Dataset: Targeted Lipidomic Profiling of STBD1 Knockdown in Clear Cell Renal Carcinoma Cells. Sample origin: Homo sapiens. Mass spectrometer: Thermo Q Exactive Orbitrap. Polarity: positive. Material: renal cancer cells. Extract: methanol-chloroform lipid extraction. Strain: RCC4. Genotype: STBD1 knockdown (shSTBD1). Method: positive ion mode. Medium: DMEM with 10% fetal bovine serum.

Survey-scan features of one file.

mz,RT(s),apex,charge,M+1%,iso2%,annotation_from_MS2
667.5278,702,1.8e6,1,41,11,
787.6695,702,1.7e6,1,53,14,
732.5901,702,1.7e6,1,51,11,
790.6326,702,1.1e6,1,44,13,PC 36:0; C44H88NO8P [M+H]+
717.7352,703,2.5e7,1,53,13,
359.3710,703,2.6e6,2,49,-,
643.5279,705,2.8e6,1,44,11,
816.6486,705,1.7e6,1,53,15,PC 38:1; C46H90NO8P [M+H]+
842.6644,706,9.5e5,1,57,17,C48H92NO8P [M+H]+
642.5803,713,1.0e6,1,45,10,
635.6819,715,1.5e6,1,45,11,
616.5645,715,1.3e6,1,35,10,
832.6643,716,2.1e7,1,54,16,
810.6825,716,7.3e6,1,53,17,HexCer 42:2;O2; C48H91NO8 [M+H]+
792.6716,716,3.7e6,1,53,15,
848.6379,716,1.0e6,1,48,20,
630.6187,716,8.9e5,1,47,12,Cer 42:2;O2; C42H81NO3 [M+H-H2O]+
1642.3401,716,8.3e5,1,122,72,
576.5721,716,7.2e5,1,42,-,
806.6488,719,1.1e7,1,49,14,
463.4486,719,5.6e6,1,30,5,
784.6669,719,3.1e6,1,52,14,HexCer 40:1;O2; C46H89NO8 [M+H]+
766.6562,719,1.5e6,1,52,14,
774.6015,719,7.2e5,1,48,15,
668.5960,721,3.2e6,1,46,11,
628.6036,721,1.1e6,1,45,-,
646.6141,721,1.0e6,1,45,-,
815.7013,723,1.6e6,1,53,14,SM 42:1;O2; C47H95N2O6P [M+H]+
642.5807,724,9.5e5,1,45,-,
660.6783,731,3.0e6,1,46,11,
834.6805,739,6.5e6,1,53,16,
812.6987,739,2.2e6,1,56,15,
1136.8051,739,1.4e6,1,64,26,
1158.7868,739,1.3e6,1,71,28,
650.6454,739,7.0e5,1,47,11,
808.6645,741,3.7e6,1,50,13,HexCer 42:3;O2; C48H89NO8 [M+H]+
786.6828,743,1.5e6,1,53,15,HexCer 40:0;O2; C46H91NO8 [M+H]+
832.2420,744,1.0e7,1,82,68,
859.2525,744,1.4e6,1,85,73,
656.5962,746,1.1e6,1,43,10,
820.6652,752,1.4e6,1,50,-,
996.7337,756,3.4e6,1,61,20,
974.7520,756,2.9e6,1,60,20,
619.5280,762,8.6e6,1,41,9,
624.6296,762,2.2e6,1,40,9,
1216.0674,762,8.0e5,1,79,35,
647.4594,764,9.4e6,1,46,11,
645.5438,767,3.2e6,1,43,10,
815.7015,769,2.0e6,1,54,16,C47H96N2O6P+
670.6113,777,1.5e7,1,47,11,
648.6295,777,8.5e6,1,47,-,Cer 42:2;O2; C42H81NO3 [M+H]+
630.6190,777,8.1e6,1,46,-,
1318.2353,777,1.6e6,1,86,41,
686.5852,777,7.0e5,1,49,14,
860.6958,779,9.5e5,1,53,16,
1292.2189,780,8.7e5,1,90,37,
834.6799,782,2.2e7,1,54,16,
812.6980,782,1.1e7,1,54,15,HexCer 42:1;O2; C48H93NO8 [M+H]+
794.6872,782,5.0e6,1,53,15,
644.5956,782,5.0e6,1,44,11,
604.6032,782,3.7e6,1,43,10,
622.6138,782,3.3e6,1,46,10,Cer 40:1;O2; C40H79NO3 [M+H]+
632.6317,782,1.4e6,1,48,13,
650.6405,782,8.5e5,1,47,-,
1646.3717,783,1.2e6,1,104,62,
789.8044,783,1.2e6,1,55,17,
850.6555,783,8.3e5,1,56,28,
670.6116,790,3.3e6,1,44,12,
630.6192,790,1.2e6,1,47,-,
906.2608,791,1.3e7,1,88,80,
933.2713,793,2.2e6,1,87,76,
565.6403,796,1.1e7,1,42,8,
672.6272,799,2.6e6,1,46,11,
650.6454,799,2.4e6,1,47,26,
836.6961,803,4.9e6,1,53,16,
814.7143,803,2.6e6,1,53,15,
624.6298,803,1.2e6,1,45,11,
646.6117,803,1.2e6,1,43,-,
658.6122,813,1.3e6,1,48,10,C41H81NNaO3+
647.5595,824,3.0e6,1,43,10,
482.9546,829,2.9e6,2,66,-,
980.2796,836,1.3e7,1,94,89,
1007.2898,836,1.8e6,1,98,88,
698.6427,838,1.2e6,1,51,12,
862.7112,841,8.0e5,1,48,19,
672.6267,843,1.7e7,1,48,12,
632.6344,843,1.1e7,1,46,11,Cer 42:1;O2; C42H83NO3 [M+H-H2O]+
650.6450,843,1.0e7,1,47,12,Cer 42:1;O2; C42H83NO3 [M+H]+
1322.2659,843,2.2e6,1,95,44,
830.6640,843,1.3e6,1,53,15,
688.6007,843,7.9e5,1,45,14,
751.7655,843,7.5e5,1,60,15,
674.6430,862,2.2e6,1,47,11,
652.6612,862,2.2e6,1,47,11,
612.6451,862,7.6e5,1,44,10,
1055.2991,876,1.4e7,1,96,60,
1054.2986,876,1.3e7,-,-,-,
1081.3086,876,1.8e6,1,103,95,
700.6587,895,7.8e5,1,48,11,
533.5272,897,1.9e6,1,36,6,
1129.3185,905,1.1e7,1,101,68,
1128.3179,905,9.7e6,-,-,-,
1155.3281,905,1.2e6,1,110,108,
747.8070,907,1.5e6,1,58,14,
550.5926,924,2.3e6,1,40,-,
885.6733,925,4.5e6,1,64,20,
880.7182,925,4.3e6,1,61,21,
863.6915,925,2.5e6,1,67,22,
1202.3360,927,9.1e6,1,114,-,
1230.3479,927,9.3e5,1,106,67,
1229.3469,927,7.5e5,-,-,-,
775.8382,941,1.7e6,1,57,15,
561.5583,941,8.0e5,1,36,-,
1276.3560,943,6.0e6,1,125,-,
601.5195,949,8.3e5,1,39,-,C39H70O5 [M+H-H2O]+
768.7079,954,1.9e6,1,52,-,
773.6633,954,1.3e6,1,53,-,
794.7236,956,2.7e6,1,54,16,
799.6789,956,1.9e6,1,52,13,
1351.3758,958,5.7e6,-,-,-,
1353.3741,958,5.1e6,-,-,-,
1355.3725,958,2.0e6,-,-,-,
820.7393,958,1.9e6,1,57,17,TG 48:2; C51H94O6 [M+NH4]+
825.6947,958,1.2e6,1,60,18,C51H94O6 [M+Na]+
851.7105,959,7.9e5,1,63,23,
369.3517,962,1.6e6,1,23,-,C27H45+
719.5741,962,1.5e6,1,50,-,
846.7551,962,1.1e6,1,63,21,TG 50:3; C53H96O6 [M+NH4]+
714.6188,962,7.5e5,-,-,-,
872.7708,964,1.5e6,1,63,22,
603.5351,964,1.3e6,1,43,-,C39H71O4+
577.5195,964,1.2e6,1,41,-,C37H69O4+
877.7259,964,7.8e5,1,63,-,
922.7864,966,1.7e6,1,62,-,
948.8022,966,8.8e5,1,70,-,
927.7418,966,8.4e5,1,65,-,
896.7707,966,7.3e5,1,62,-,TG 54:6; C57H98O6 [M+NH4]+
808.7392,967,9.3e5,1,53,18,
803.8692,969,1.1e7,1,61,20,
1425.3930,969,3.6e6,1,107,95,
1424.3923,969,2.5e6,-,-,-,
829.8832,970,3.1e6,1,63,-,
929.7573,972,1.3e6,-,-,-,
924.8017,974,3.0e6,1,68,-,TG 56:6; C59H102O6 [M+NH4]+
898.7857,974,2.3e6,1,66,-,
950.8174,974,1.3e6,1,64,-,TG 58:7; C61H104O6 [M+NH4]+
903.7418,974,1.2e6,1,55,-,
829.7985,977,2.4e8,1,58,17,
822.7547,977,2.4e7,1,58,15,TG 48:1; C51H96O6 [M+NH4]+
834.7534,977,2.1e7,1,58,18,
570.5473,977,1.8e7,1,35,8,
828.7926,977,1.8e7,-,-,-,
796.7391,977,1.2e7,1,50,16,TG 46:0; C49H94O6 [M+NH4]+
523.4721,977,7.2e6,1,32,-,
913.8923,977,4.4e6,1,53,17,
871.8458,977,4.0e6,1,56,17,
899.8768,977,3.4e6,1,61,18,
1646.5196,977,2.8e6,1,105,68,
856.8109,977,2.3e6,-,-,-,
843.8136,977,2.0e6,1,44,14,
885.8608,977,1.9e6,1,70,-,
569.5410,977,1.8e6,-,-,-,
850.7281,977,1.8e6,1,55,21,
857.8288,977,1.6e6,1,68,-,
833.7475,977,1.5e6,-,-,-,
549.4879,977,1.2e6,1,32,-,C35H66O5 [M+H-H2O]+
577.5196,977,1.2e6,-,-,-,C37H69O4+
902.7418,977,9.0e5,-,-,-,
855.8138,977,7.4e5,-,-,-,
848.7702,978,1.9e7,1,57,20,TG 50:2; C53H98O6 [M+NH4]+
827.7103,978,2.7e6,1,63,65,C51H96O6 [M+Na]+
801.6950,978,1.1e6,1,60,-,
874.7861,980,8.6e6,1,63,23,
853.7258,980,3.5e6,1,58,15,
879.7415,980,2.6e6,1,64,20,
699.6648,980,1.7e6,-,-,-,
900.8019,981,3.4e6,1,64,26,
905.7573,981,1.5e6,1,63,18,
841.7258,986,1.6e6,1,60,17,
369.3517,986,1.1e6,-,-,-,
862.7864,988,4.9e6,1,63,19,
952.8332,988,4.4e6,1,70,-,TG 58:6; C61H106O6 [M+NH4]+
836.7706,988,4.4e6,1,57,18,TG 49:1; C52H98O6 [M+NH4]+
888.8020,988,2.2e6,1,67,-,TG 53:3; C56H102O6 [M+NH4]+
1573.4312,988,1.8e6,1,120,104,
867.7418,988,1.7e6,1,59,18,
810.7551,988,1.4e6,1,59,16,
1572.4307,988,1.1e6,-,-,-,
1577.4283,988,8.5e5,-,-,-,
893.7573,988,7.2e5,1,65,19,C56H102O6 [M+Na]+
978.8490,989,1.8e6,1,75,30,C63H112NO6+
957.7885,989,1.6e6,1,59,-,C61H106O6 [M+Na]+
931.7730,991,1.1e6,1,65,-,
831.9007,993,6.4e6,1,60,18,
926.8176,993,3.2e6,1,65,-,TG 56:5; C59H104O6 [M+NH4]+
850.7862,996,9.0e7,1,59,18,
876.8018,996,8.6e7,1,59,21,TG 52:2; C55H102O6 [M+NH4]+
824.7705,996,4.0e7,1,58,17,
902.8173,996,2.7e7,1,66,24,TG 54:3; C57H104O6 [M+NH4]+
855.7413,996,9.7e6,1,51,16,
881.7570,996,8.8e6,1,62,21,
577.5192,996,7.9e6,1,38,11,C37H69O4+
551.5037,996,6.5e6,1,36,11,
829.7256,996,3.9e6,1,59,17,
907.7727,996,3.5e6,1,61,21,
603.5349,996,2.6e6,1,52,-,C39H71O4+
934.8793,996,1.4e6,1,71,29,
960.8955,996,1.4e6,1,60,25,
918.8487,996,1.3e6,1,78,-,
946.8800,996,1.2e6,1,63,26,
1647.4501,996,1.1e6,1,127,107,
920.8632,996,1.1e6,1,71,-,
1714.5137,996,8.6e5,1,108,77,
523.4720,996,8.5e5,1,39,-,C33H63O4+
1688.4944,996,8.2e5,-,-,-,
893.8360,996,8.1e5,1,88,-,
871.7149,996,8.0e5,1,43,21,
897.7314,996,7.9e5,1,60,20,
605.5503,996,7.1e5,1,37,-,
908.8630,996,7.1e5,1,61,-,
906.8494,996,7.0e5,1,64,-,
549.4879,996,7.0e5,1,21,-,C35H66O5 [M+H-H2O]+
369.3516,997,2.7e6,1,27,-,C27H45+
744.6654,997,1.7e6,1,55,-,CE 24:5; C51H82O2 [M+NH4]+
928.8327,999,2.9e6,1,78,-,TG 56:4; C59H106O6 [M+NH4]+
910.8225,999,1.0e6,1,66,-,C59H104O5 [M+NH4]+
884.8067,999,7.1e5,1,61,-,C57H106NO5+
933.7891,1001,9.1e5,1,62,21,
864.8015,1004,8.6e6,1,59,17,TG 51:1; C54H102O6 [M+NH4]+
890.8172,1004,6.8e6,1,63,21,TG 53:2; C56H104O6 [M+NH4]+
838.7859,1004,3.0e6,1,59,18,TG 49:0; C52H100O6 [M+NH4]+
980.8640,1004,2.6e6,1,74,30,TG 60:6; C63H110O6 [M+NH4]+
869.7569,1004,2.5e6,1,63,17,C54H102O6 [M+Na]+
895.7726,1004,2.2e6,1,59,17,
916.8327,1004,1.9e6,1,63,-,TG 55:3; C58H106O6 [M+NH4]+
808.7754,1004,1.2e6,1,58,-,TG O-48:1; C51H98O5 [M+NH4]+
813.7305,1004,1.0e6,1,53,-,
509.4931,1004,8.5e5,-,-,-,C33H65O3+
843.7416,1004,8.3e5,1,51,-,
959.8039,1004,7.2e5,1,64,-,
954.8482,1005,3.3e6,1,69,-,TG 58:5; C61H108O6 [M+NH4]+
834.7910,1005,1.3e6,1,55,18,C53H100O5 [M+NH4]+
537.5244,1005,1.0e6,1,34,-,
860.8066,1005,7.3e5,1,62,-,C55H102O5 [M+NH4]+
369.3515,1007,6.7e7,1,30,4,
676.6814,1007,2.1e6,-,-,-,
878.8175,1012,8.3e7,1,63,20,TG 52:1; C55H104O6 [M+NH4]+
852.8018,1012,4.6e7,1,60,19,
904.8329,1012,4.3e7,1,64,22,TG 54:2; C57H106O6 [M+NH4]+
930.8486,1012,9.6e6,1,69,22,
883.7724,1012,9.1e6,1,57,19,
909.7881,1012,6.1e6,1,60,21,
579.5351,1012,5.3e6,1,41,7,C37H71O4+
605.5505,1012,3.1e6,1,39,-,C39H73O4+
577.5192,1012,3.0e6,1,43,-,C37H69O4+
551.5035,1012,2.4e6,1,37,10,
817.9214,1012,2.2e6,1,63,-,
962.9109,1012,1.8e6,1,61,25,C61H120NO6+
948.8948,1012,1.3e6,1,55,-,
935.8043,1012,1.2e6,1,63,28,
920.8604,1012,1.1e6,1,70,-,
603.5348,1012,9.3e5,1,39,-,C39H71O4+
922.8779,1012,9.2e5,1,57,-,
988.9267,1012,8.7e5,1,79,20,
934.8810,1012,6.9e5,-,-,-,
857.7569,1013,6.3e6,1,59,18,
956.8643,1013,1.6e6,1,80,29,
936.8944,1013,1.0e6,1,60,-,
938.8539,1013,9.0e5,1,59,24,
912.8376,1013,8.8e5,1,76,-,C59H106O5 [M+NH4]+
338.3418,1013,6.9e5,-,-,-,C22H43NO [M+H]+
982.8799,1017,1.1e6,1,74,-,TG 60:5; C63H112O6 [M+NH4]+
1008.8954,1017,9.5e5,1,74,-,TG 62:6; C65H114O6 [M+NH4]+
892.8329,1018,5.4e6,1,64,19,TG 53:1; C56H106O6 [M+NH4]+
862.8226,1018,4.5e6,1,60,22,
918.8485,1018,3.4e6,1,68,-,TG 55:2; C58H108O6 [M+NH4]+
867.7777,1018,2.0e6,1,68,20,
589.5557,1018,1.9e6,1,44,-,
897.7882,1018,1.3e6,1,63,19,
944.8641,1018,8.4e5,1,77,-,TG 57:3; C60H110O6 [M+NH4]+
923.8043,1018,6.9e5,1,68,25,
836.8071,1020,9.3e6,1,58,20,
537.5245,1020,8.3e6,1,40,-,
563.5401,1020,7.3e6,1,43,-,
841.7622,1020,4.8e6,1,57,19,
810.7915,1020,4.6e6,1,55,-,
815.7467,1020,3.3e6,1,49,-,
866.8173,1020,3.1e6,1,61,22,
819.7807,1020,1.1e6,1,69,-,C53H102O5 [M+H]+
565.5553,1020,1.0e6,1,35,-,
793.7650,1020,8.7e5,-,-,-,
871.7730,1020,7.3e5,1,42,-,
932.8647,1025,1.6e7,1,67,24,TG 56:2; C59H110O6 [M+NH4]+
958.8802,1025,5.3e6,1,70,27,TG 58:3; C61H112O6 [M+NH4]+
937.8198,1025,3.0e6,1,60,20,
963.8357,1025,9.9e5,1,57,-,C61H112O6 [M+Na]+
880.8335,1026,3.8e7,1,59,19,TG 52:0; C55H106O6 [M+NH4]+
906.8491,1026,3.4e7,1,65,22,TG 54:1; C57H108O6 [M+NH4]+
885.7884,1026,5.6e6,1,58,21,C55H106O6 [M+Na]+
911.8039,1026,5.3e6,1,63,20,
579.5351,1026,3.3e6,1,46,8,C37H71O4+
607.5664,1026,1.6e6,1,42,-,
605.5508,1026,1.5e6,1,45,-,C39H73O4+
984.8958,1026,1.4e6,1,74,26,TG 60:4; C63H114O6 [M+NH4]+
940.8697,1026,1.1e6,1,75,25,
850.8228,1026,1.0e6,1,53,-,C54H104O5 [M+NH4]+
922.8786,1026,9.7e5,1,52,-,
964.9261,1026,9.2e5,1,77,-,
990.9421,1026,8.6e5,1,64,23,
950.9101,1026,8.2e5,1,71,-,
369.3517,1028,3.9e6,1,33,-,C27H45+
920.8643,1031,1.6e6,1,63,-,TG 55:1; C58H110O6 [M+NH4]+
946.8803,1031,1.6e6,1,66,-,TG 57:2; C60H112O6 [M+NH4]+
864.8387,1033,9.3e6,1,62,20,
591.5716,1033,5.9e6,1,42,11,
869.7937,1033,4.2e6,1,62,19,
890.8543,1033,1.8e6,1,74,27,
847.8122,1033,1.1e6,1,61,-,C55H107O5+
563.5405,1033,7.8e5,1,41,-,
894.8486,1033,7.5e5,1,70,-,TG 53:0; C56H108O6 [M+NH4]+
895.8091,1033,7.3e5,1,57,18,
565.5559,1034,1.2e7,1,44,8,
838.8230,1034,7.6e6,1,58,17,
843.7782,1034,3.5e6,1,57,17,
537.5246,1034,1.9e6,1,43,-,
821.7965,1034,1.4e6,1,61,-,
551.5039,1034,8.3e5,1,43,-,
577.5196,1034,8.1e5,1,46,-,C37H69O4+
494.0255,1034,7.5e5,2,75,-,
960.8964,1038,9.9e6,1,69,25,TG 58:2; C61H114O6 [M+NH4]+
934.8807,1038,9.2e6,1,67,23,
986.9118,1038,4.2e6,1,68,29,TG 60:3; C63H116O6 [M+NH4]+
965.8514,1038,1.9e6,1,67,21,
939.8357,1038,1.7e6,1,73,24,
991.8672,1038,7.5e5,1,69,-,
1012.9269,1038,7.5e5,1,84,31,TG 62:4; C65H118O6 [M+NH4]+
908.8650,1039,7.3e6,1,61,20,TG 54:0; C57H110O6 [M+NH4]+
913.8202,1039,1.4e6,-,-,-,C57H110O6 [M+Na]+
974.9122,1042,1.4e6,1,71,25,TG 59:2; C62H116O6 [M+NH4]+
948.8963,1044,1.1e6,1,66,22,TG 57:1; C60H114O6 [M+NH4]+
369.3519,1044,8.6e5,1,28,-,
866.8545,1046,3.0e6,1,62,-,
593.5873,1046,2.8e6,1,43,-,
892.8702,1046,2.4e6,1,66,22,
565.5560,1046,1.7e6,1,40,8,
871.8097,1046,1.4e6,1,67,-,
619.6031,1046,1.1e6,1,46,-,
897.8253,1046,9.3e5,1,68,-,
1014.9431,1047,2.6e6,1,76,29,TG 62:3; C65H120O6 [M+NH4]+
962.9122,1049,8.6e6,1,68,23,TG 58:1; C61H116O6 [M+NH4]+
988.9276,1049,7.4e6,1,70,27,TG 60:2; C63H118O6 [M+NH4]+
967.8672,1049,1.3e6,1,68,26,
993.8826,1049,1.2e6,1,67,24,
936.8965,1051,3.6e6,1,65,21,
889.9435,1055,1.2e6,1,62,-,
920.9019,1055,9.4e5,1,66,-,
976.9280,1055,8.4e5,1,66,26,TG 59:1; C62H118O6 [M+NH4]+
369.3519,1057,1.7e6,1,30,-,
1016.9595,1059,3.0e6,1,74,28,TG 62:2; C65H122O6 [M+NH4]+
990.9441,1060,4.6e6,1,71,26,TG 60:1; C63H120O6 [M+NH4]+
964.9285,1060,2.8e6,1,69,22,TG 58:0; C61H118O6 [M+NH4]+
995.8992,1060,6.9e5,1,68,-,C63H120NaO6+
369.3520,1070,1.7e6,1,29,-,C27H45+
1018.9752,1070,1.3e6,1,70,28,TG 62:1; C65H124O6 [M+NH4]+
992.9596,1072,1.2e6,1,72,-,
369.3520,1084,1.3e6,1,31,-,
453.2292,1222,2.3e6,1,16,1,
439.2136,1222,1.3e6,1,15,1,
352.1085,1222,1.1e6,1,8,-,
789.8039,1232,1.5e7,1,57,15,
395.4055,1232,7.7e6,2,56,-,
863.8771,1232,3.2e6,1,58,17,
432.4422,1232,2.7e6,2,65,-,
736.7771,1232,2.4e6,1,48,-,
811.7856,1232,2.0e6,1,55,17,
226.9515,1232,9.8e5,1,3,-,
537.5220,1232,9.4e5,1,38,-,
885.8589,1232,8.1e5,1,75,-,
